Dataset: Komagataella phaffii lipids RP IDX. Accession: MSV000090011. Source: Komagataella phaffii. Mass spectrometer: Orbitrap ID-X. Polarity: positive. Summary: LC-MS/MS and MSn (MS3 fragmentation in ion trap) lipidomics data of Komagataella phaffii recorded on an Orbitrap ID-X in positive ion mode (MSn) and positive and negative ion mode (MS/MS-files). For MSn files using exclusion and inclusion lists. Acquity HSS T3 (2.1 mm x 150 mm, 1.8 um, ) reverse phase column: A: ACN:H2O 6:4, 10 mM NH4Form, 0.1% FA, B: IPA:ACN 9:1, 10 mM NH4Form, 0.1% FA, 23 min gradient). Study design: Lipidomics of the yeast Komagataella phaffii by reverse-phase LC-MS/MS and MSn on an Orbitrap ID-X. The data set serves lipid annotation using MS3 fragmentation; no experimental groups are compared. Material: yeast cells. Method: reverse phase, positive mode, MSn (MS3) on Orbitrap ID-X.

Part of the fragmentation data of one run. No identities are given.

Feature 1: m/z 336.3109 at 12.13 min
BEGIN PEAKS
89.0120,54
123.0840,7
133.1380,13
151.0661,100
166.1100,8
174.9120,5
207.0680,5
319.0520,7
END PEAKS

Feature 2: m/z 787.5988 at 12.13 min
BEGIN PEAKS
88.9560,6
123.1061,5
135.0440,7
184.0770,13
526.3870,5
546.7420,9
564.6870,7
602.5930,7
603.6161,100
604.0050,5
END PEAKS

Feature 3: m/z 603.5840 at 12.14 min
BEGIN PEAKS
81.0501,100
83.0051,48
84.9960,19
94.0941,10
95.0790,61
95.9730,15
97.0090,16
106.9970,12
109.0861,31
121.0900,27
END PEAKS

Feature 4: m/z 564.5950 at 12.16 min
BEGIN PEAKS
252.2991,24
264.2570,100
264.9791,6
282.2950,12
END PEAKS

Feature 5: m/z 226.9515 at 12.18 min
BEGIN PEAKS
84.8910,9
90.9130,100
95.0640,3
113.0190,2
125.9990,4
143.9580,3
158.9580,16
209.1650,4
END PEAKS

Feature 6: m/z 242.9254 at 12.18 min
BEGIN PEAKS
106.9750,97
113.0731,35
142.0491,50
155.8361,83
156.9290,42
177.9841,63
191.0421,30
201.1210,100
225.8290,37
226.1890,82
END PEAKS

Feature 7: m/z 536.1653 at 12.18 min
BEGIN PEAKS
167.0552,7
223.0636,5
239.0947,7
281.0510,76
299.0617,77
359.0285,9
415.0369,29
503.1075,100
519.1386,54
536.1651,47
END PEAKS

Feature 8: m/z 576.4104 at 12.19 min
BEGIN PEAKS
133.0530,60
177.1841,30
219.2040,11
277.1910,58
304.9130,15
321.1790,30
372.8810,18
447.3231,37
558.3700,14
559.4240,100
END PEAKS

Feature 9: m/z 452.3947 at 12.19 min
BEGIN PEAKS
89.0421,26
133.0541,60
144.9540,10
177.1120,18
227.1000,12
239.1490,100
301.2010,13
407.2961,11
435.0820,9
435.4140,47
END PEAKS

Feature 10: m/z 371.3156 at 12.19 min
BEGIN PEAKS
70.9670,13
73.0190,4
101.0961,18
111.0540,51
129.0670,100
147.0430,39
198.1581,5
241.1970,5
285.0041,7
355.1200,4
END PEAKS

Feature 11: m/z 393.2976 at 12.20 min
BEGIN PEAKS
89.1111,32
122.9690,14
132.9550,16
183.1910,13
195.1600,100
251.8820,11
309.7030,8
334.3750,9
338.1450,8
350.0500,14
END PEAKS

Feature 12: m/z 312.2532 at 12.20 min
BEGIN PEAKS
90.9990,12
108.0120,8
158.8630,11
166.2030,11
183.0741,100
204.1290,12
209.9570,10
251.9420,7
294.0740,14
295.2660,14
END PEAKS

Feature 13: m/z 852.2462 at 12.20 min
BEGIN PEAKS
223.1640,29
285.0851,34
296.9071,33
298.9980,50
340.9460,31
355.0440,100
358.8210,35
371.0070,39
445.1470,30
784.6220,94
END PEAKS

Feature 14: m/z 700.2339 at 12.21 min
BEGIN PEAKS
89.0950,22
133.0930,31
223.0021,29
285.1341,38
355.0150,100
371.0511,34
429.1220,71
488.9620,31
577.2120,42
683.3640,23
END PEAKS

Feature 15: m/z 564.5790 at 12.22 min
BEGIN PEAKS
149.0890,5
252.2660,39
264.2560,100
282.0900,21
500.4880,6
END PEAKS

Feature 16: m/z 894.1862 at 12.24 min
BEGIN PEAKS
149.0491,44
298.8500,49
354.9910,100
400.8311,46
429.3120,46
460.7870,37
549.0780,36
594.9480,33
669.0181,51
771.0580,52
END PEAKS

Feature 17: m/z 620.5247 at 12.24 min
BEGIN PEAKS
109.0380,17
133.0180,17
233.1920,18
261.1781,38
323.1840,75
325.1080,25
335.1380,22
337.3000,77
585.4711,100
603.3710,20
END PEAKS

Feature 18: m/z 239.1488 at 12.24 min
BEGIN PEAKS
89.1020,100
108.9581,21
119.0480,34
123.0380,29
133.1420,88
150.9641,66
166.9520,15
195.0740,28
197.1290,51
221.2310,25
END PEAKS

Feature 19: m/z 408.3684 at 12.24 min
BEGIN PEAKS
81.0240,8
89.0570,43
182.9511,16
195.0270,100
221.1110,11
265.9671,19
315.0310,10
363.1461,26
390.1990,9
391.2831,52
END PEAKS

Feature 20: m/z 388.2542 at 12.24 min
BEGIN PEAKS
101.0720,6
128.9680,100
133.1270,100
147.0160,46
177.0270,18
188.9920,7
240.7440,6
276.2281,7
283.2000,6
371.3050,84
END PEAKS

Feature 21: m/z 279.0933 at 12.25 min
BEGIN PEAKS
149.0170,70
167.0270,21
178.9061,18
195.0371,27
201.0370,33
205.0040,16
219.0750,100
223.1190,85
232.9930,33
251.1420,68
END PEAKS

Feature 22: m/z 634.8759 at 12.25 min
BEGIN PEAKS
88.9970,5
90.8730,9
159.0350,16
191.0311,6
226.9560,100
237.0630,5
291.2070,9
345.1071,11
362.8951,43
431.1110,7
END PEAKS

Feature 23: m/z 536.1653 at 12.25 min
BEGIN PEAKS
167.0552,7
223.0633,5
239.0945,7
281.0508,90
299.0615,48
359.0282,10
415.0365,31
503.1071,100
519.1382,52
536.1647,42
END PEAKS

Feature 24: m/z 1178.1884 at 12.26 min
BEGIN PEAKS
221.0630,38
238.9770,22
460.8701,30
595.0300,32
788.8260,100
862.9110,25
891.0480,37
964.8630,32
965.1800,31
1053.0620,58
END PEAKS

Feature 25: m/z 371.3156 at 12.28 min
BEGIN PEAKS
71.0590,5
101.0100,21
103.0580,4
111.0120,64
129.0791,100
147.0750,77
241.1891,12
259.2020,13
284.9060,5
354.9770,5
END PEAKS

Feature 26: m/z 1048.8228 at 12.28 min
BEGIN PEAKS
121.0831,9
197.1741,6
309.1530,100
310.0431,23
356.2060,7
524.8580,11
645.8730,9
783.7210,7
912.6580,9
974.7420,7
END PEAKS

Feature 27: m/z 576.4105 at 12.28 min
BEGIN PEAKS
120.9020,23
133.0971,100
177.1350,51
277.2500,19
303.0710,20
305.0040,21
447.4021,85
516.1511,21
540.3250,19
559.3500,65
END PEAKS

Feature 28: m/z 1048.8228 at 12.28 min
BEGIN PEAKS
309.3260,100
776.8270,16
808.6500,6
844.7770,17
912.5190,35
913.5200,9
920.6851,6
980.4310,6
980.8710,17
1031.8811,7
END PEAKS

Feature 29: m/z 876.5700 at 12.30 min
BEGIN PEAKS
146.8810,6
369.9840,3
478.8820,5
603.4680,5
625.5300,24
626.3860,5
749.5160,25
750.4100,5
798.5850,5
808.6310,100
END PEAKS

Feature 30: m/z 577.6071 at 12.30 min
BEGIN PEAKS
81.0480,47
85.1020,55
93.0800,17
95.1330,100
97.0970,46
107.1130,12
121.1400,41
123.1451,24
135.0030,28
149.1780,14
END PEAKS

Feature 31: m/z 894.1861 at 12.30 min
BEGIN PEAKS
148.9371,77
221.0690,50
355.0150,48
460.9301,44
534.9340,54
563.1180,53
595.0130,98
668.9600,100
683.0380,73
771.2010,61
END PEAKS

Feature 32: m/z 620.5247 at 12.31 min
BEGIN PEAKS
92.9870,15
133.1340,10
243.1490,11
261.1951,19
317.2650,9
321.1810,20
325.3330,100
335.2770,61
585.5300,82
603.6431,27
END PEAKS

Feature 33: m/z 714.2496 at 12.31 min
BEGIN PEAKS
223.0001,14
285.0820,17
297.0070,14
340.7340,9
355.1150,100
358.9261,17
371.0980,45
428.9771,14
445.0710,10
695.7581,9
END PEAKS

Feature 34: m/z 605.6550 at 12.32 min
BEGIN PEAKS
81.0090,100
83.0800,94
85.1130,63
97.1341,65
107.1370,21
109.0851,65
111.1040,52
121.0680,49
123.1220,32
135.0451,53
END PEAKS

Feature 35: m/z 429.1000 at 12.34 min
BEGIN PEAKS
72.9700,100
91.1000,6
147.0721,24
148.9821,48
224.9700,6
324.9980,34
340.9701,58
358.4140,2
358.9550,11
END PEAKS

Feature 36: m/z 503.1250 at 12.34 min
BEGIN PEAKS
73.0590,23
147.0181,16
149.0070,34
220.9940,9
281.0331,100
299.0591,27
327.0050,19
344.7090,5
345.0240,9
414.9920,4
END PEAKS

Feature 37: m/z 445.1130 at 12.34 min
BEGIN PEAKS
73.0180,100
91.0700,8
147.0491,29
148.9750,34
223.0051,8
225.0800,18
324.8500,24
325.1930,18
341.1140,48
358.9580,9
END PEAKS

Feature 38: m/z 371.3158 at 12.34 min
BEGIN PEAKS
71.0440,7
101.0620,21
111.0571,35
129.0351,100
147.0810,44
228.1220,10
241.0421,3
245.0290,3
283.0370,4
284.7190,8
END PEAKS

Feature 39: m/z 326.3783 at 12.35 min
BEGIN PEAKS
183.1111,67
186.1910,100
190.9530,8
215.1371,12
250.9090,11
279.6911,7
280.1980,37
281.2960,8
308.2141,21
309.1530,51
END PEAKS

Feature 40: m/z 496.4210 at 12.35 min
BEGIN PEAKS
89.0070,17
105.0880,9
133.0730,37
177.0941,11
239.0810,7
271.1940,16
283.0880,100
375.1070,6
375.4240,6
479.2841,12
END PEAKS

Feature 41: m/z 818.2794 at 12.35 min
BEGIN PEAKS
220.9481,22
280.9311,24
297.0521,16
299.0260,43
355.1100,100
358.9141,22
370.8830,38
371.2521,29
429.0760,49
503.1671,26
END PEAKS

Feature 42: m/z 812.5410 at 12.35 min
BEGIN PEAKS
120.9120,9
183.9750,48
207.9500,100
216.9430,5
391.1551,4
473.0420,5
505.0861,4
605.5010,41
607.0840,4
725.5530,7
END PEAKS

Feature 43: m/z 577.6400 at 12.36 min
BEGIN PEAKS
81.0370,69
85.0471,40
95.1040,100
97.1220,50
107.1290,10
109.1410,56
121.1250,22
123.1280,19
135.0680,37
137.1000,13
END PEAKS

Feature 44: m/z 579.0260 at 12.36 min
BEGIN PEAKS
80.9921,100
82.0071,26
85.0460,87
96.0760,25
97.1090,45
109.0790,52
111.1360,38
121.1090,82
122.0481,31
123.0080,27
END PEAKS

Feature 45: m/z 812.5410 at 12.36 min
BEGIN PEAKS
527.6291,7
565.2340,11
605.5860,66
627.5220,34
676.7030,12
714.5991,19
725.5870,100
752.5190,6
753.5090,10
783.3070,7
END PEAKS

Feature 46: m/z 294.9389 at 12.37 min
BEGIN PEAKS
58.9800,7
91.0370,100
138.9200,5
158.9290,66
172.1140,18
188.8020,5
221.1220,8
226.8401,14
267.1200,8
277.2800,7
END PEAKS

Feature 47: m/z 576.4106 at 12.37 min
BEGIN PEAKS
89.1000,77
120.9720,36
133.0450,83
177.2261,42
233.0901,35
277.1801,90
304.8040,45
496.6690,31
559.4380,100
559.7550,47
END PEAKS

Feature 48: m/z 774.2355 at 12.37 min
BEGIN PEAKS
299.1700,47
355.0630,52
356.0470,40
357.0130,100
358.9870,29
367.0630,47
373.0240,66
443.1211,33
447.1340,33
605.4940,29
END PEAKS

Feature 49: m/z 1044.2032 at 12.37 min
BEGIN PEAKS
221.0780,66
225.1280,36
355.1240,29
418.8670,54
534.8781,57
594.9670,49
728.9600,60
743.1810,52
817.0651,100
904.9950,85
END PEAKS

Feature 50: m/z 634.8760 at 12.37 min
BEGIN PEAKS
91.1290,4
158.9050,11
226.9631,100
295.0770,9
363.0580,19
426.6891,4
430.9020,8
463.0860,4
512.3180,3
617.6191,3
END PEAKS

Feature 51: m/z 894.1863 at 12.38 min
BEGIN PEAKS
149.0051,56
221.0600,39
355.0050,78
460.9670,48
534.9580,31
594.9271,82
608.9990,33
668.9860,43
683.0551,100
771.0630,59
END PEAKS

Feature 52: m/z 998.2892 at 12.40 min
BEGIN PEAKS
149.0446,12
167.0552,18
223.0634,13
225.0427,26
239.0947,11
285.0095,96
299.0616,66
341.0180,12
355.0699,86
359.0284,100
END PEAKS

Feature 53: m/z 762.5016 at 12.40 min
BEGIN PEAKS
167.8890,16
184.1140,100
184.8590,18
185.2200,28
186.1350,22
441.2310,16
506.5321,11
577.5690,72
578.0610,9
719.5790,9
END PEAKS

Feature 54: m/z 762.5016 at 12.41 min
BEGIN PEAKS
415.3170,18
441.2501,55
463.2910,9
480.3411,21
484.3100,9
506.2900,100
507.2400,16
577.6011,66
719.5161,46
720.4150,5
END PEAKS

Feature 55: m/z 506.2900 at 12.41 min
BEGIN PEAKS
124.9260,19
167.9801,100
185.8231,3
199.0580,6
226.0320,63
330.3010,3
463.1701,48
463.5630,23
464.0781,22
464.4980,8
END PEAKS

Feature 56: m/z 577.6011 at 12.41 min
BEGIN PEAKS
81.0150,39
83.0580,33
85.0450,16
95.0130,100
97.0230,60
106.8640,15
109.1230,27
120.9800,12
123.1630,19
135.0070,35
END PEAKS

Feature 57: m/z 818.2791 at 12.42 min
BEGIN PEAKS
281.0400,29
285.0190,22
298.9680,40
355.0800,100
358.9890,26
370.9951,32
415.0270,10
429.0981,34
445.1430,10
503.0720,14
END PEAKS

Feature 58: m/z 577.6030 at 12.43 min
BEGIN PEAKS
81.0341,65
83.0920,55
85.1071,42
93.0950,18
95.1121,100
97.0281,42
111.1480,18
121.1330,35
123.1500,21
135.0750,14
END PEAKS

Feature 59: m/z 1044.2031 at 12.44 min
BEGIN PEAKS
221.0850,56
225.0950,54
299.1610,37
534.9440,54
594.9080,49
608.7961,42
728.8870,100
817.0430,62
831.2700,52
905.1130,71
END PEAKS

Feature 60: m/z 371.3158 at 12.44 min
BEGIN PEAKS
71.0511,7
73.0071,13
101.0170,19
111.0450,62
129.0681,100
147.0240,39
177.0630,7
224.9641,4
268.0470,4
284.8900,6
END PEAKS

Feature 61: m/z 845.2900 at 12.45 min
BEGIN PEAKS
283.2341,30
403.3420,12
708.7850,27
709.1531,17
777.5620,100
787.8381,30
799.4710,14
810.5110,17
827.4850,44
836.8850,13
END PEAKS

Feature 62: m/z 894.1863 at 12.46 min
BEGIN PEAKS
148.9700,33
223.1110,34
285.0471,42
299.0150,32
355.1110,100
418.9430,47
474.9441,54
489.0180,30
563.0590,35
682.9031,31
END PEAKS

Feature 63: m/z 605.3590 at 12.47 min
BEGIN PEAKS
80.9810,100
83.0591,85
93.0970,32
95.0521,94
97.0050,59
109.1110,61
111.1030,26
121.0620,78
123.0780,29
149.1750,36
END PEAKS

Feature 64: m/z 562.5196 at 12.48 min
BEGIN PEAKS
89.0970,6
149.0170,5
195.0480,20
209.2221,6
254.9160,9
262.1950,100
280.0960,10
532.5700,13
544.7761,16
545.4330,9
END PEAKS

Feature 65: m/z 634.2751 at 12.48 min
BEGIN PEAKS
223.0860,17
280.9701,9
284.9201,14
299.1750,9
340.9750,7
355.0920,100
358.9030,16
371.1600,55
429.0431,22
445.0700,15
END PEAKS

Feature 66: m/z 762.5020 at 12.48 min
BEGIN PEAKS
415.1920,20
441.2220,67
463.2130,13
480.2790,27
506.3271,100
507.0520,7
507.4530,12
577.6661,51
719.5651,49
720.5051,8
END PEAKS

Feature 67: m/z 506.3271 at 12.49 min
BEGIN PEAKS
124.8740,15
167.9800,77
183.0000,8
185.9930,4
198.9310,6
224.2741,5
225.9030,24
226.2150,14
463.2350,100
464.1451,3
END PEAKS

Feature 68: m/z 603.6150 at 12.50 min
BEGIN PEAKS
81.0621,78
83.1001,70
93.0881,28
95.1141,100
97.0751,60
107.1100,26
109.1490,51
111.1340,28
121.1180,56
135.1451,55
END PEAKS

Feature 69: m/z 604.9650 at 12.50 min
BEGIN PEAKS
81.0051,71
83.0510,69
93.0910,29
95.0870,100
97.0330,47
107.0940,26
109.0810,44
111.0940,31
121.0841,54
135.1510,42
END PEAKS

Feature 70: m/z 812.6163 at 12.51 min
BEGIN PEAKS
502.0230,16
502.4440,35
532.4590,21
550.3450,54
605.6710,82
608.7810,21
627.6280,57
714.6970,17
725.5460,100
753.5260,20
END PEAKS

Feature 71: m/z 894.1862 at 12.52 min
BEGIN PEAKS
148.9601,53
284.9970,34
298.9350,34
355.0990,81
460.9560,43
474.9931,44
594.9620,100
608.9481,41
682.9200,72
771.1011,54
END PEAKS

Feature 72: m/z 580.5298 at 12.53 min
BEGIN PEAKS
245.2110,10
250.2410,10
262.2650,100
263.0201,8
280.2040,11
300.3180,8
532.5380,16
544.5970,45
562.5731,64
563.1671,8
END PEAKS

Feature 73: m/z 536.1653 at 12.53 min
BEGIN PEAKS
149.0431,18
167.0260,14
281.1060,54
299.0421,100
341.0001,10
344.8910,11
358.9510,9
415.1100,40
503.1581,47
519.1611,25
END PEAKS

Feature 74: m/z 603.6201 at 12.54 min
BEGIN PEAKS
81.0250,100
83.0721,81
93.0900,27
97.1180,80
107.0540,28
109.0900,60
111.1430,22
121.1630,82
135.1091,62
149.1051,27
END PEAKS

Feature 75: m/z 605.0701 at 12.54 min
BEGIN PEAKS
81.0400,67
82.0350,20
83.0230,80
84.0390,26
95.0471,100
97.1270,67
109.1401,39
111.0100,23
121.0780,53
135.0950,76
END PEAKS

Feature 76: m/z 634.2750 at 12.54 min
BEGIN PEAKS
222.9391,13
281.0150,7
285.0450,9
297.0981,7
298.9620,10
355.0540,100
358.8060,8
371.0840,46
429.1250,16
445.1230,13
END PEAKS

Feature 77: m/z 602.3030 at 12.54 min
BEGIN PEAKS
223.1061,5
281.1640,4
284.9661,24
297.1540,13
299.0190,10
355.0880,100
355.7680,3
363.0080,4
370.7480,5
371.0910,72
END PEAKS

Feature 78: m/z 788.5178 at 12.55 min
BEGIN PEAKS
167.9361,4
184.0300,100
185.0020,24
186.0260,11
441.2180,6
506.3510,8
603.6490,9
END PEAKS

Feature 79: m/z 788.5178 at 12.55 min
BEGIN PEAKS
327.2160,8
441.2700,60
442.2600,5
463.2460,11
484.3250,5
506.2770,100
507.2300,14
603.5891,13
745.5220,39
746.4930,7
END PEAKS

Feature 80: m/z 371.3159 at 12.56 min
BEGIN PEAKS
71.0730,24
91.0660,8
101.0800,17
111.0650,36
129.0551,79
146.9820,100
259.1721,6
268.1701,5
284.9350,12
355.0370,17
END PEAKS

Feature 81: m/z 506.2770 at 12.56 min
BEGIN PEAKS
124.9700,25
142.8400,4
167.9720,100
183.0360,14
199.1540,6
223.8580,5
226.0681,45
463.2670,84
464.2130,13
465.0450,5
END PEAKS

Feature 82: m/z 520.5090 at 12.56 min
BEGIN PEAKS
89.1141,7
120.9970,5
133.0270,13
175.0370,11
177.0680,6
256.2350,5
264.2090,100
265.0150,5
502.4570,11
503.3420,12
END PEAKS

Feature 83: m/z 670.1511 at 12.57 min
BEGIN PEAKS
149.0210,34
221.1141,46
298.9730,49
354.9991,65
415.0500,100
460.8980,50
474.8810,35
549.0060,39
637.1060,81
653.1610,31
END PEAKS

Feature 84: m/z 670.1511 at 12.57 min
BEGIN PEAKS
281.1300,5
355.1221,19
415.1411,35
549.0510,7
602.6040,5
637.1771,100
638.1130,7
653.1611,77
653.9070,10
654.8320,4
END PEAKS

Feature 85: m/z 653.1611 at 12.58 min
BEGIN PEAKS
146.9701,25
148.9710,66
220.9381,26
267.1630,22
281.1190,25
327.1511,42
340.9230,21
387.1781,14
460.8760,100
602.4610,20
END PEAKS

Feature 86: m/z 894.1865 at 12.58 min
BEGIN PEAKS
149.0441,40
221.0760,24
299.0741,18
355.0330,33
460.8940,32
594.9661,100
608.9951,31
668.9670,18
683.0190,74
771.0811,61
END PEAKS

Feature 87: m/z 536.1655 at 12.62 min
BEGIN PEAKS
149.0100,21
281.0181,55
299.0150,100
341.0630,7
345.1510,7
358.8700,10
415.0300,39
503.0690,50
519.0651,25
519.4560,6
END PEAKS

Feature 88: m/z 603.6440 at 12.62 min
BEGIN PEAKS
80.9951,94
83.0621,46
85.1070,26
93.0110,23
95.1061,100
109.0710,38
111.0460,16
121.0940,30
123.0510,35
135.1580,27
END PEAKS

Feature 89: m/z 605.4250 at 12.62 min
BEGIN PEAKS
79.0660,19
81.1040,69
82.1171,20
85.0290,29
95.0480,100
96.0910,21
97.0850,43
109.0980,38
123.1340,19
137.1250,20
END PEAKS

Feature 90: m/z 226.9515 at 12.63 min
BEGIN PEAKS
84.9370,4
91.0301,100
100.0840,3
121.1550,2
126.0160,3
158.9810,15
209.1840,4
END PEAKS

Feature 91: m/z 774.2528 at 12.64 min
BEGIN PEAKS
223.0860,10
285.0300,24
341.0351,14
355.0880,100
359.0610,12
371.0941,39
429.0620,23
445.1490,17
604.5521,20
605.5790,25
END PEAKS

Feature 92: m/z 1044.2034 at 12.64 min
BEGIN PEAKS
149.0160,31
460.7961,30
609.1060,21
654.9140,19
668.9930,14
728.8990,71
743.1480,20
817.0400,100
831.0281,40
905.1470,49
END PEAKS

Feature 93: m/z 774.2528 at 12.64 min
BEGIN PEAKS
266.9580,20
341.0331,35
355.0190,55
369.1560,15
371.1041,71
429.1151,40
445.0940,52
519.1430,13
604.6270,100
605.6240,53
END PEAKS

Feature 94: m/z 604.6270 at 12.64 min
BEGIN PEAKS
81.0210,81
83.0380,45
85.1200,20
93.1290,31
95.1200,100
96.0711,17
97.0821,27
109.0070,83
111.0700,15
137.0260,16
END PEAKS

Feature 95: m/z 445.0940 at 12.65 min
BEGIN PEAKS
72.9881,100
147.1000,27
149.0200,40
206.9940,11
224.9020,5
281.1750,6
325.0590,17
341.0020,59
358.9131,9
359.2581,7
END PEAKS

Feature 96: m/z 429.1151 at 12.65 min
BEGIN PEAKS
73.0420,100
74.0161,5
147.0020,30
148.9740,48
225.0660,7
325.0310,19
326.0400,6
340.7850,10
341.1050,41
358.7330,15
END PEAKS

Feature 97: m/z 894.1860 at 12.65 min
BEGIN PEAKS
148.9760,70
299.0081,74
355.0820,100
370.9280,49
400.9410,62
419.0370,74
474.9550,60
489.0760,57
594.8651,54
771.0410,49
END PEAKS

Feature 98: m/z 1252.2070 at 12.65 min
BEGIN PEAKS
220.9950,58
419.9940,34
550.2830,23
668.9540,23
775.9540,36
863.9640,29
877.8141,25
951.9820,87
1025.9590,46
1039.9540,100
END PEAKS

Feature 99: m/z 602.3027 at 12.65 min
BEGIN PEAKS
280.8930,8
284.9170,46
291.0260,15
297.9680,7
298.7800,7
299.0930,16
354.7630,9
355.1060,100
355.8860,7
371.1340,97
END PEAKS

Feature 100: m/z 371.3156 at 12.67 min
BEGIN PEAKS
72.9490,7
101.1160,51
110.9810,56
112.1200,8
129.0330,100
147.0591,70
259.2841,11
284.9870,12
354.1070,9
354.8890,10
END PEAKS
